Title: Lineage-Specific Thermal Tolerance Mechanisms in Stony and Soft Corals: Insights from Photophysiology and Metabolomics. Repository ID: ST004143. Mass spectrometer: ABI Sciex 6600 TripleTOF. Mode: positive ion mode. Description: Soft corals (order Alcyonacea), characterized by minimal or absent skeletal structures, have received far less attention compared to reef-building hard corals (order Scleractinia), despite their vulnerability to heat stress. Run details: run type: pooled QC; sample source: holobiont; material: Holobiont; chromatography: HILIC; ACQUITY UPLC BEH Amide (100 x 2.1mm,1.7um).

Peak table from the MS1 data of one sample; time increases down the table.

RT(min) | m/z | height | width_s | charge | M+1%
2.74 | 456.405 | 1.5e7 | 4 | 1 | 31
2.74 | 429.187 | 1.3e7 | 5 | - | -
2.74 | 384.177 | 8.8e6 | 18 | 1 | 20
2.74 | 156.984 | 8.5e6 | 29 | - | -
2.74 | 258.097 | 4.4e6 | 5 | - | -
2.74 | 267.098 | 3.8e6 | 17 | - | -
2.74 | 290.123 | 3.7e6 | 20 | - | -
2.74 | 276.108 | 2.8e6 | 4 | - | -
2.74 | 272.113 | 2.5e6 | 4 | - | -
2.74 | 424.171 | 2.0e6 | 13 | - | -
2.74 | 505.292 | 1.8e6 | 5 | - | -
2.74 | 285.243 | 1.8e6 | 6 | - | -
2.74 | 182.045 | 1.6e6 | 7 | - | -
2.74 | 361.161 | 1.4e6 | 5 | - | -
2.74 | 154.014 | 1.2e6 | 7 | - | -
2.74 | 166.073 | 1.0e6 | 3 | - | -
2.74 | 191.154 | 1.0e6 | 16 | - | -
2.75 | 440.277 | 9.3e6 | 3 | - | -
2.75 | 504.405 | 7.2e6 | 4 | 1 | 36
2.75 | 234.041 | 6.7e6 | 5 | - | -
2.75 | 137.059 | 2.4e6 | 4 | - | -
2.75 | 302.081 | 2.3e6 | 3 | - | -
2.75 | 502.390 | 1.9e6 | 4 | - | -
2.75 | 275.055 | 1.7e6 | 5 | - | -
2.75 | 172.087 | 1.5e6 | 13 | - | -
2.75 | 638.500 | 1.5e6 | 5 | - | -
2.75 | 341.135 | 1.5e6 | 18 | - | -
2.75 | 161.107 | 1.4e6 | 11 | - | -
2.75 | 159.017 | 1.4e6 | 16 | - | -
2.75 | 137.107 | 1.0e6 | 16 | - | -
2.75 | 250.015 | 1.0e6 | 4 | - | -
2.76 | 670.561 | 6.1e6 | 15 | 1 | 44
2.76 | 82.065 | 4.3e6 | 16 | - | -
2.76 | 409.292 | 4.0e6 | 3 | - | -
2.76 | 80.948 | 1.3e6 | 13 | - | -
2.76 | 189.114 | 1.3e6 | 93 | - | -
2.76 | 108.081 | 1.3e6 | 16 | - | -
2.76 | 454.389 | 1.2e6 | 6 | - | -
2.76 | 133.076 | 1.1e6 | 16 | - | -
2.76 | 135.092 | 9.8e5 | 9 | - | -
